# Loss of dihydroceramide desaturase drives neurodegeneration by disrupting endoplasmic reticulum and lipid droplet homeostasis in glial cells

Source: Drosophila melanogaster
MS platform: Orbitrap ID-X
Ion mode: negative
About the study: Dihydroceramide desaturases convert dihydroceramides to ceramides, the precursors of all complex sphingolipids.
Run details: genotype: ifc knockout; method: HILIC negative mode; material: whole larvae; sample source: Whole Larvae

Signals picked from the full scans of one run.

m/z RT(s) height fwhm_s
91.030 129 4.9e4 3
129.092 129 2.7e4 2
97.041 130 3.4e4 10
141.021 130 2.0e4 3
99.926 131 2.0e4 37
162.056 131 2.0e4 31
157.052 131 2.3e4 6
179.056 132 9.0e4 4
185.022 132 6.2e4 16
91.030 132 5.5e4 6
96.977 132 4.1e4 26
117.929 132 2.0e4 33
478.184 132 1.2e4 5
272.260 133 2.1e4 9
392.146 133 2.1e4 8
409.161 133 1.8e4 8
208.029 133 1.5e4 33
137.940 134 9.9e4 3
143.108 134 8.6e4 7
116.929 135 1.4e5 2
80.917 135 1.1e5 15
83.025 135 9.5e4 2
350.143 135 4.2e4 8
281.249 135 2.8e4 65
173.093 135 1.6e4 10
95.980 135 6.3e4 4
91.022 136 1.3e5 48
130.087 136 5.4e4 60
166.054 136 8.6e4 38
143.108 136 8.6e4 4
97.041 136 3.3e4 4
74.025 136 3.1e4 6
283.264 137 1.5e5 67
116.929 137 1.3e5 4
179.056 137 8.9e4 7
78.919 137 8.7e4 13
99.020 137 7.4e4 26
157.123 137 5.6e4 94
129.092 137 2.8e4 16
172.958 137 1.7e4 37
137.940 137 1.0e5 4
112.052 137 6.8e4 10
91.030 137 6.2e4 18
90.010 137 2.8e4 32
154.947 137 1.7e4 41
129.019 138 5.6e4 14
95.980 139 6.4e4 6
88.040 140 8.5e4 38
143.108 140 7.8e4 5
78.919 140 7.7e4 5
93.035 140 9.3e4 9
134.895 140 4.4e4 4
109.942 140 3.1e4 50
74.025 140 3.0e4 43
97.041 141 3.5e4 5
112.052 142 7.4e4 6
140.010 143 2.1e4 9
257.078 143 1.6e4 16
137.940 145 1.0e5 4
143.108 145 8.5e4 4
115.076 145 4.7e4 20
97.041 145 3.5e4 4
157.052 145 2.5e4 15
141.021 145 2.4e4 13
110.940 145 2.0e4 6
255.089 145 1.9e5 10
155.002 145 4.6e4 19
112.052 146 6.4e4 5
137.940 147 9.8e4 4
299.077 147 2.6e4 10
161.045 148 1.7e4 14
143.108 148 7.8e4 2
91.040 148 7.5e4 3
411.108 148 3.5e4 12
141.021 148 2.3e4 3
112.052 150 6.0e4 2
87.009 150 3.9e4 22
141.021 150 2.2e4 2
71.014 151 2.7e4 11
94.982 151 1.7e4 5
95.980 151 5.0e4 5
91.040 152 1.1e5 8
302.066 152 3.4e4 10
136.892 153 7.8e4 3
112.052 153 5.9e4 6
136.892 154 9.4e4 4
193.072 154 5.2e4 9
208.935 154 1.9e4 17
196.065 154 1.3e4 6
226.997 155 1.6e5 6
83.025 155 8.5e4 4
114.936 155 2.6e4 48
158.119 155 2.1e4 14
136.052 155 1.6e4 39
91.030 156 4.3e4 11
115.076 156 4.0e4 8
179.056 157 1.5e5 21
112.052 157 5.5e4 4
129.019 157 5.2e4 14
90.010 157 2.9e4 9
229.049 157 2.3e4 8
330.919 157 1.7e4 10
196.073 157 1.2e4 20
171.103 157 1.2e4 46
99.020 157 6.0e4 4
134.047 158 8.5e4 4
91.022 158 9.2e4 13
134.047 159 1.3e5 8
187.073 159 5.0e4 30
98.967 159 4.2e4 9
194.082 160 3.8e4 8
129.019 160 4.5e4 2
130.041 160 1.4e4 13
114.936 161 2.8e4 5
129.019 162 4.8e4 18
141.021 162 3.1e4 14
135.945 163 1.8e5 2
136.892 163 1.1e5 14
155.002 163 5.4e4 18
115.076 163 4.2e4 39
135.895 163 3.8e4 36
132.900 163 1.8e4 31
159.103 163 1.2e4 46
143.108 164 8.5e4 23
246.057 164 4.3e4 64
260.104 164 4.2e4 18
116.929 164 4.0e4 24
91.030 164 3.8e4 5
187.098 164 3.6e4 22
114.936 164 3.4e4 2
173.488 164 3.1e4 2
279.029 164 2.9e4 2
137.036 164 1.4e4 58
153.031 164 1.3e4 15
233.030 164 1.3e4 41
325.184 164 1.3e4 61
161.046 164 3.1e4 9
196.065 164 1.8e4 9
243.071 164 1.2e4 3
88.040 165 5.8e4 2
279.030 165 3.0e4 6
134.048 165 3.0e4 3
243.055 165 1.9e4 6
179.056 166 1.2e5 2
159.031 166 1.9e4 48
124.040 166 1.5e4 16
137.892 166 1.3e4 31
76.970 167 1.1e5 4
202.071 167 7.4e4 3
155.002 167 5.6e4 10
202.070 167 5.3e4 3
202.084 167 4.6e4 10
303.083 167 4.4e4 8
173.489 167 4.1e4 4
286.068 167 3.7e4 9
202.067 167 3.4e4 4
157.052 167 3.1e4 19
284.268 167 2.7e4 70
122.025 167 2.5e4 12
109.942 167 2.4e4 19
487.133 167 1.9e4 8
201.071 167 1.6e4 5
281.027 167 1.5e4 13
202.091 167 1.4e4 7
159.078 167 1.4e4 12
136.863 167 1.3e4 6
110.025 167 9.6e4 7
152.035 167 3.7e4 11
82.030 167 2.3e4 18
140.035 167 2.3e4 11
132.929 167 1.5e4 80
202.053 167 1.4e4 6
135.945 168 1.6e5 3
200.057 168 6.7e4 10
112.052 168 6.5e4 22
119.025 168 4.2e4 68
90.010 168 3.7e4 13
129.092 168 3.0e4 35
141.021 168 2.8e4 3
202.056 168 2.1e4 7
202.088 168 2.1e4 4
202.064 168 2.0e4 4
154.026 168 1.3e4 30
83.025 168 9.4e4 3
202.072 168 3.4e4 3
179.056 169 1.2e5 4
91.030 169 3.4e4 4
114.936 169 3.4e4 10
196.065 169 2.0e4 5
132.020 169 1.7e4 77
243.056 169 1.5e4 7
170.997 169 1.2e4 26
92.025 169 3.6e4 4
157.052 169 3.0e4 3
96.978 169 2.5e4 3
495.118 169 2.3e4 11
116.025 170 2.9e4 125
280.036 170 2.9e4 10
134.866 170 1.6e4 63
244.060 170 1.6e4 9
178.051 170 1.7e5 33
107.025 170 2.5e4 118
133.041 170 1.4e4 64
179.056 171 1.2e5 4
279.048 171 2.8e4 12
248.054 171 1.3e4 62
76.970 172 8.5e4 10
92.928 172 4.5e4 20
130.931 172 2.9e4 82
96.977 172 2.8e4 2
306.058 172 2.3e4 11
196.065 172 2.2e4 6
215.104 172 3.8e4 13
141.021 172 3.7e4 2
136.035 172 3.0e4 3
110.940 172 2.3e4 74
94.030 172 1.4e4 14
202.058 172 1.3e4 6
171.078 172 1.3e4 13
135.945 173 1.4e5 11
83.025 173 1.0e5 4
132.868 173 3.6e4 34
157.052 173 2.7e4 4
202.071 173 2.6e4 5
130.041 173 1.3e4 4
202.086 173 2.7e4 3
279.049 173 2.1e4 12
202.090 173 1.2e4 4
96.970 174 1.4e5 2
88.040 174 5.7e4 7
193.072 174 5.4e4 12
92.025 174 7.2e4 6
99.020 174 4.0e4 4
189.088 174 1.2e4 13
136.892 175 8.2e4 19
171.008 175 8.7e4 11
91.022 176 5.0e4 5
96.977 176 1.8e4 3
83.025 177 8.3e4 3
341.064 177 4.0e4 12
141.021 177 2.9e4 12
229.049 177 2.7e4 12
343.061 177 1.2e4 14
142.999 177 1.6e4 31
90.010 178 3.2e4 31
96.977 178 1.8e4 5
92.928 180 4.6e4 9
114.936 180 2.6e4 5
269.126 180 1.5e4 10
196.065 180 1.8e4 9
258.054 180 1.6e4 12
76.970 181 4.4e4 3
134.895 182 1.6e5 3
96.970 182 1.4e5 3
313.086 183 1.9e4 10
70.946 184 2.3e4 17
72.943 184 2.1e4 17
96.977 184 1.7e4 3
140.976 184 1.4e4 13
142.973 184 1.2e4 15
91.022 184 4.6e4 4
185.093 185 1.5e5 6
130.087 185 1.0e5 7
292.140 185 4.2e4 6
114.936 185 2.7e4 36
202.108 185 2.4e4 6
328.116 185 1.2e4 6
76.970 186 4.3e4 5
87.973 186 1.2e4 14
196.065 186 1.6e4 3
141.021 187 2.8e4 4
157.052 187 2.5e4 13
130.041 187 1.3e4 3
151.026 188 5.6e4 3
135.945 188 8.7e4 8
179.056 188 8.0e4 12
99.020 188 3.8e4 6
92.928 190 4.3e4 8
96.977 190 1.9e4 6
88.040 191 4.6e4 12
76.970 191 4.7e4 3
201.035 191 2.3e4 18
196.065 191 1.9e4 5
130.041 191 1.3e4 7
91.022 192 5.2e4 6
91.030 193 2.6e4 8
76.970 194 5.0e4 3
97.041 194 4.5e4 10
99.009 194 3.5e4 12
141.021 195 2.9e4 16
157.052 195 2.9e4 8
196.065 195 1.9e4 6
330.919 195 1.9e4 17
315.108 195 1.7e4 10
91.022 196 5.5e4 4
99.020 196 3.9e4 6
149.046 196 1.2e4 11
96.977 196 1.6e4 6
178.051 197 1.5e5 4
132.868 197 4.0e4 41
179.056 197 9.7e4 14
130.041 197 1.3e4 5
97.041 198 5.3e4 4
237.125 198 1.5e4 38
165.075 198 1.1e5 4
108.020 198 5.0e4 5
258.921 198 1.2e4 38
152.029 199 6.4e4 16
91.022 199 5.1e4 9
76.970 199 5.0e4 6
92.928 199 4.6e4 5
173.489 200 1.2e4 7
165.075 200 1.5e5 2
96.970 200 1.4e5 3
99.009 200 4.1e4 6
159.031 200 1.5e4 51
88.040 201 4.8e4 10
97.041 201 4.5e4 3
147.045 201 8.9e4 5
152.023 201 1.7e4 17
91.030 202 2.7e4 3
99.009 203 4.2e4 4
141.031 203 1.8e4 56
178.051 203 1.6e5 9
108.020 203 5.2e4 8
157.052 203 3.1e4 14
83.025 204 8.1e4 7
88.040 204 4.4e4 8
156.041 204 3.0e4 40
187.003 204 2.8e4 17
153.030 204 1.2e4 28
147.045 204 1.0e5 7
142.999 204 4.9e4 17
138.031 204 4.1e4 25
97.041 205 4.4e4 4
92.928 206 4.4e4 7
141.021 206 2.6e4 3
91.030 206 2.3e4 3
200.048 206 7.4e4 19
202.046 206 5.3e4 19
113.036 206 3.6e4 53
194.082 206 2.8e4 3
130.957 208 2.4e4 56
196.065 208 2.0e4 9
108.020 208 3.8e4 6
136.052 208 1.6e4 60
99.020 209 3.7e4 5
91.030 209 2.1e4 3
157.027 209 1.6e4 11
130.041 209 1.2e4 10
121.051 210 2.0e4 12
96.977 210 1.4e4 4
97.041 210 5.2e4 9
225.024 211 2.3e4 10
305.018 213 2.4e4 33
91.030 213 2.3e4 10
208.935 213 2.3e4 39
198.954 213 1.8e4 20
142.999 213 5.1e4 7
152.996 213 3.9e4 29
185.093 213 1.7e4 15
88.040 214 4.2e4 5
92.928 215 5.4e4 8
128.999 215 1.3e4 14
199.038 215 1.4e5 12
97.041 216 4.7e4 4
94.925 216 3.6e4 17
72.943 216 1.4e4 11
152.048 216 1.9e4 9
70.946 216 1.8e4 12
178.051 217 1.4e5 3
89.025 217 1.5e5 4
98.967 219 8.5e4 66
864.988 219 2.2e4 6
864.322 219 2.0e4 9
168.041 219 1.2e4 10
142.973 219 1.2e4 13
83.025 220 7.2e4 3
267.065 220 1.7e4 3
134.865 220 2.3e4 70
166.064 220 1.6e4 4
863.987 220 1.4e4 5
208.986 221 1.3e5 44
366.082 221 4.7e4 5
157.052 221 2.6e4 4
864.655 221 2.3e4 5
169.098 221 1.7e4 40
840.002 221 1.6e4 3
98.967 221 7.8e4 3
99.009 221 6.5e4 20
441.117 221 3.3e4 10
134.074 221 2.2e4 5
865.322 221 1.3e4 6
226.013 222 4.2e4 14
487.650 222 3.5e4 7
269.055 222 3.0e4 7
500.658 222 1.9e4 6
315.023 222 1.8e4 7
248.060 222 1.4e4 19
140.976 222 1.3e4 10
